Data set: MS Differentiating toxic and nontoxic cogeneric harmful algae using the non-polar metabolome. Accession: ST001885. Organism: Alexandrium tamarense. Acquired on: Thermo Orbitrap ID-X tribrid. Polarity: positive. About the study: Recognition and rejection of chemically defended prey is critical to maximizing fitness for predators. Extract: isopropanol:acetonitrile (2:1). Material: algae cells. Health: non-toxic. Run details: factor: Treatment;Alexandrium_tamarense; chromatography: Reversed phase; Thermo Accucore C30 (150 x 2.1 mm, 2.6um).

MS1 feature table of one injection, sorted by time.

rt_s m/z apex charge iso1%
310 663.454 6.8e5 1 43
311 762.680 6.1e5 - -
311 693.578 4.4e5 1 65
313 761.677 1.4e6 - -
313 1263.737 6.0e5 1 96
313 926.786 5.3e5 - -
313 763.557 4.0e5 1 39
313 1056.786 1.5e6 1 66
313 1014.739 1.3e6 1 64
313 1070.802 1.0e6 1 74
314 741.575 1.7e6 1 49
314 764.651 5.8e5 1 51
314 582.593 1.4e6 1 40
315 537.535 3.8e6 1 37
315 624.640 2.5e6 1 50
315 638.656 2.1e6 1 50
315 986.708 1.7e6 1 63
315 1068.669 1.5e6 1 81
315 928.663 9.8e5 1 68
315 794.591 9.6e5 1 55
315 629.454 7.1e5 1 52
315 681.468 5.2e5 1 57
315 736.620 4.2e5 - -
315 633.556 3.9e5 1 51
315 636.556 3.1e6 1 38
315 313.274 8.8e5 - -
315 1010.708 4.1e5 1 90
316 591.498 3.7e6 1 42
316 573.488 2.9e6 1 38
316 1199.016 7.4e5 1 104
316 335.258 6.0e5 1 25
316 966.682 4.5e5 1 58
317 522.597 6.9e5 1 47
317 173.448 5.2e5 - -
317 1587.134 5.0e5 1 103
317 983.630 4.4e5 1 41
317 652.532 4.1e5 - -
317 1500.029 2.4e6 1 112
317 1545.087 1.3e6 1 89
317 1012.663 1.2e6 1 35
317 1815.212 8.0e5 1 166
318 1522.011 3.8e6 1 113
318 954.595 1.5e6 - -
318 792.575 1.3e6 1 40
318 1482.018 1.1e6 1 99
318 999.643 8.3e5 - -
318 928.723 4.9e5 - -
318 984.828 3.9e5 1 40
319 1088.834 9.6e5 1 61
319 933.518 6.6e5 - -
319 1817.059 4.6e5 - -
319 955.598 1.1e6 1 41
319 532.440 7.5e5 1 50
319 173.449 5.6e5 - -
319 1142.823 5.1e5 1 95
319 1921.193 4.5e5 1 91
320 634.541 2.5e6 1 43
320 894.529 1.9e6 1 39
320 914.545 1.1e6 1 23
320 1905.173 6.7e5 1 138
320 934.520 6.4e5 1 45
320 950.687 5.9e5 1 82
320 659.572 5.8e5 - -
320 1840.050 1.4e6 1 137
320 1863.125 4.1e5 1 136
321 1727.121 2.3e6 1 104
321 998.649 1.9e6 - -
321 887.569 7.5e5 1 54
321 1920.192 4.9e5 - -
321 1012.664 1.1e6 - -
322 760.588 2.1e6 1 60
322 1572.027 1.8e6 1 138
322 948.671 7.6e5 - -
322 1533.038 6.8e5 1 50
322 840.573 4.7e5 1 59
323 564.535 1.7e6 1 35
323 1595.103 1.1e6 1 90
323 1550.044 7.3e5 1 111
323 982.627 5.2e5 - -
323 546.525 4.9e5 1 45
323 714.521 7.9e5 1 52
323 970.567 6.5e5 1 66
323 924.693 4.9e5 1 72
324 526.519 2.0e6 1 41
324 1834.061 6.5e5 1 129
325 1304.003 3.3e6 1 103
325 756.635 3.3e6 1 43
325 313.274 3.0e6 1 18
325 623.503 1.9e6 1 49
325 679.470 1.0e6 1 30
325 1299.047 9.9e5 1 82
325 311.237 4.4e5 - -
325 1653.144 4.4e5 1 129
325 1850.057 2.2e6 1 152
325 1566.039 2.2e6 1 106
325 1588.021 1.1e6 1 134
325 881.543 6.7e5 - -
325 1611.097 6.2e5 1 131
325 385.274 4.5e5 - -
326 947.514 2.5e6 1 65
326 970.590 8.4e5 1 72
326 921.538 5.5e5 1 79
326 910.524 5.1e5 - -
326 1015.638 4.7e5 1 41
326 702.548 4.2e5 - -
326 1026.653 4.2e6 1 71
326 939.548 1.7e6 1 92
326 800.604 9.7e5 - -
326 923.517 5.5e5 - -
327 868.535 2.8e6 1 67
327 779.565 1.4e6 1 68
327 923.554 1.3e6 1 72
327 667.530 7.3e5 1 53
327 949.675 6.1e5 - -
327 1593.058 5.1e5 1 69
327 632.525 5.0e5 1 35
327 882.546 4.3e5 - -
328 452.483 2.5e6 1 31
328 1330.018 1.3e6 1 78
328 339.289 5.9e5 - -
328 712.588 3.3e6 1 46
329 719.630 1.4e6 1 49
329 976.703 4.2e5 1 55
329 970.771 9.2e5 1 57
329 994.627 6.0e5 1 71
330 956.755 1.5e6 1 60
330 886.677 1.2e6 1 50
330 889.512 1.1e6 1 73
330 914.708 7.6e5 1 67
330 1012.724 5.6e5 1 58
330 838.635 1.4e6 1 55
330 1087.612 4.5e5 1 86
331 638.514 1.9e6 1 45
331 815.559 1.3e6 1 63
331 1082.802 5.2e5 1 84
331 750.559 5.0e5 1 51
331 492.405 7.9e5 1 31
332 615.438 1.8e6 1 44
332 478.389 1.6e6 - -
332 851.568 1.0e6 1 62
333 478.498 7.3e5 1 26
334 416.373 5.7e5 - -
334 479.392 5.0e5 - -
335 436.342 1.4e6 1 33
335 733.609 5.7e5 1 43
336 413.266 9.0e5 - -
336 563.465 1.8e6 1 40
336 1103.940 1.3e6 1 78
337 558.509 7.1e5 - -
338 998.666 9.7e5 1 64
338 1471.155 6.9e5 1 89
339 931.181 6.0e5 - -
339 173.448 5.9e5 - -
340 1497.170 1.5e6 1 65
340 1816.387 1.3e6 1 113
340 1129.955 5.7e5 1 89
340 906.683 5.1e5 - -
340 1069.982 4.3e5 - -
340 584.525 3.5e6 1 35
340 1094.729 1.3e6 1 83
340 549.488 8.6e5 1 21
341 173.449 5.3e5 - -
341 1226.835 5.0e5 1 59
341 1326.866 4.5e5 1 66
341 832.607 9.5e5 1 51
341 1042.792 4.2e5 1 83
342 589.480 3.3e6 1 33
342 1155.971 2.0e6 1 67
342 526.567 1.3e6 1 40
342 962.011 8.5e5 1 58
342 673.588 7.4e5 1 39
342 503.491 6.2e5 1 36
342 554.598 5.2e5 - -
342 718.646 4.9e5 - -
342 1070.986 4.4e5 - -
342 507.525 1.9e6 1 36
342 715.527 1.2e6 1 49
342 634.541 9.6e5 1 34
342 921.537 8.1e5 1 68
342 594.630 7.9e5 1 60
342 608.645 5.3e5 1 50
342 928.724 5.0e5 1 72
343 1847.238 9.9e5 1 159
343 665.512 8.8e5 1 68
343 926.572 6.5e5 1 55
343 665.533 5.8e5 1 34
343 738.604 5.0e5 1 61
344 1058.802 2.8e6 1 61
344 988.724 2.6e6 1 73
344 755.591 1.7e6 1 36
344 1016.755 1.4e6 1 61
344 1072.817 1.4e6 1 72
344 800.604 1.1e6 1 54
344 660.578 6.2e5 1 41
344 936.622 4.9e5 1 77
344 1507.155 4.4e5 1 105
344 993.679 4.0e5 1 97
344 660.556 3.3e6 1 46
344 849.517 2.5e6 1 62
344 1420.050 1.7e6 1 86
344 778.667 1.1e6 1 52
344 820.714 9.3e5 1 35
344 1870.223 4.1e5 1 54
344 834.730 4.1e5 1 52
345 733.609 3.0e6 1 45
345 963.526 4.4e5 - -
346 1043.670 6.7e5 1 45
346 910.523 1.0e6 1 37
346 1029.654 9.5e5 1 36
346 1846.063 7.3e5 1 159
346 1029.518 6.5e5 - -
346 1979.208 5.1e5 1 158
347 766.577 1.7e6 1 64
347 1900.071 9.2e5 1 165
347 1965.193 7.5e5 1 183
347 1054.684 5.4e5 1 62
347 686.572 4.6e5 1 60
348 1108.818 3.8e6 1 86
348 1122.833 2.6e6 1 87
348 1066.771 2.2e6 1 82
348 924.525 4.5e5 - -
349 1043.695 6.2e5 1 88
349 566.551 3.5e6 1 40
349 548.540 1.2e6 1 37
349 653.656 4.6e5 1 35
350 588.533 5.8e5 1 39
350 806.591 6.6e5 1 44
351 1012.637 4.4e5 1 69
351 998.598 4.1e5 1 93
352 568.530 4.8e5 1 33
352 523.472 4.2e5 1 33
352 984.606 2.5e6 1 73
352 615.496 1.9e6 1 41
353 610.541 4.2e6 1 39
353 974.539 6.5e5 1 72
354 507.525 5.3e5 1 32
355 479.392 6.4e5 - -
358 865.512 5.5e5 1 62
358 416.373 5.2e5 - -
359 972.786 1.6e6 1 70
359 916.724 1.3e6 1 67
359 888.693 1.2e6 1 66
359 893.648 7.2e5 1 51
360 958.771 2.4e6 1 64
361 917.579 7.8e5 1 58
362 951.584 4.3e5 1 69
364 1084.839 5.5e5 1 77
364 982.771 4.8e5 1 66
365 965.719 4.6e5 1 56
365 1022.802 3.0e6 1 71
365 938.708 2.5e6 1 71
365 966.739 2.5e6 1 73
365 943.663 1.4e6 1 58
366 1166.754 4.6e5 1 76
368 590.548 2.6e6 1 37
368 655.671 1.1e6 1 42
368 669.687 7.1e5 1 46
368 613.624 5.9e5 1 30
368 709.586 4.4e5 1 58
369 687.604 6.3e5 1 39
369 732.662 4.1e5 1 57
370 774.709 4.1e5 1 53
371 820.607 6.3e5 1 47
371 666.687 4.1e6 1 43
371 652.672 3.7e6 1 44
371 1068.700 3.6e6 1 81
371 966.572 1.9e6 - -
371 610.625 1.7e6 1 43
371 907.522 6.4e5 1 61
372 970.581 1.3e6 1 37
372 989.561 1.1e6 1 70
372 587.549 5.6e5 - -
372 636.556 4.4e5 1 40
373 830.687 4.6e5 1 56
373 882.551 5.6e5 1 63
376 837.517 4.4e5 1 62
376 1060.818 1.0e6 1 64
377 990.739 6.1e5 1 67
377 1074.833 5.8e5 1 78
377 1018.771 5.8e5 1 54
378 965.481 4.7e5 1 66
379 943.499 3.4e6 1 73
379 959.494 1.4e6 1 69
379 925.488 1.3e6 1 61
379 1030.603 5.9e5 1 80
379 1086.833 4.8e5 1 79
380 922.771 1.1e6 1 63
380 998.802 1.1e6 1 70
380 942.739 9.5e5 1 57
380 880.703 5.1e5 - -
380 919.663 4.7e5 1 61
380 686.572 3.3e6 1 47
380 908.755 1.8e6 1 61
380 984.786 1.8e6 1 70
380 838.677 1.1e6 1 51
380 866.708 1.1e6 1 43
380 914.708 1.1e6 1 61
380 691.527 8.9e5 1 50
380 644.561 7.8e5 1 44
380 843.632 5.0e5 1 46
381 677.656 1.0e6 1 58
381 900.729 5.2e5 1 47
381 635.609 9.4e5 1 47
381 590.551 9.4e5 1 46
381 691.671 6.3e5 1 48
381 938.708 5.7e5 1 52
381 612.533 5.5e5 1 48
382 1554.107 7.2e5 1 121
382 1454.929 4.8e5 1 82
382 966.739 4.7e5 1 75
382 1142.754 4.7e5 1 85
382 607.577 4.0e5 1 40
382 480.514 1.4e6 1 29
382 1008.786 7.2e5 1 75
382 1022.802 4.8e5 1 65
382 1136.849 4.4e5 1 88
383 849.683 3.9e5 2 87
383 905.641 5.0e5 1 43
384 883.585 2.6e6 1 63
384 1166.787 1.9e6 1 95
384 948.708 1.2e6 1 60
384 866.630 1.0e6 1 55
384 962.723 7.7e5 1 64
385 479.392 8.0e5 1 18
385 966.572 7.3e5 - -
385 989.561 4.7e5 1 78
385 1054.684 2.2e6 1 79
385 1068.700 1.4e6 1 92
386 1092.738 3.3e6 1 69
386 1070.823 1.0e6 1 80
386 911.745 7.6e5 1 58
386 970.580 7.6e5 1 33
386 878.687 4.4e5 - -
386 506.530 4.4e5 1 48
386 675.604 7.2e5 1 41
386 952.703 7.0e5 1 60
386 1006.750 4.8e5 1 71
386 907.522 4.1e5 - -
387 832.241 2.8e6 1 61
387 436.342 1.6e6 1 32
387 854.630 1.2e6 1 61
387 1280.882 9.4e5 1 77
387 413.266 8.9e5 - -
387 859.252 5.6e5 1 42
387 697.586 4.3e5 1 55
387 1160.003 2.6e6 1 78
387 701.619 2.4e6 1 53
387 723.601 1.5e6 1 43
387 1380.913 1.0e6 1 99
387 746.677 1.0e6 1 52
387 788.724 8.6e5 1 63
387 872.698 6.2e5 1 46
387 902.687 5.9e5 1 57
387 776.598 5.3e5 - -
387 659.483 4.3e5 1 41
388 591.496 3.3e6 1 39
388 586.541 2.2e6 1 39
388 1094.753 1.4e6 1 72
388 960.786 8.6e5 1 63
388 551.503 6.5e5 1 36
388 974.802 5.1e5 1 78
388 918.739 4.6e5 1 72
388 1155.047 4.1e5 1 88
388 1186.018 2.5e6 1 81
388 1474.953 1.9e6 1 96
388 1066.755 1.2e6 1 68
388 890.708 1.2e6 1 60
388 1147.908 7.8e5 1 75
388 1142.953 4.2e5 1 87
389 899.818 4.3e5 1 59
390 617.512 4.0e6 1 39
390 1212.034 1.7e6 1 91
390 577.519 7.0e5 1 44
390 554.598 6.2e5 1 40
390 685.499 5.0e5 - -
390 610.661 3.5e6 1 49
390 743.559 1.8e6 1 41
390 766.635 6.9e5 1 60
390 917.728 6.4e5 - -
390 849.662 4.7e5 1 44
391 622.661 6.9e5 1 46
391 940.723 4.5e5 1 67
391 693.564 4.4e5 1 47
391 535.556 1.1e6 1 33
391 638.572 4.9e5 - -
391 896.649 4.3e5 1 48
392 764.619 1.3e6 1 65
392 636.677 5.6e5 1 44
392 936.744 4.7e5 2 97
392 895.621 2.7e6 1 52
392 918.698 1.8e6 1 58
392 884.734 5.9e5 1 56
392 1304.882 4.7e5 1 73
393 856.703 1.5e6 1 60
393 861.658 6.1e5 1 54
393 662.572 4.6e5 1 56
393 922.713 8.8e5 1 66
393 1144.769 7.1e5 1 95
393 1004.734 5.6e5 - -
393 978.776 4.6e5 1 56
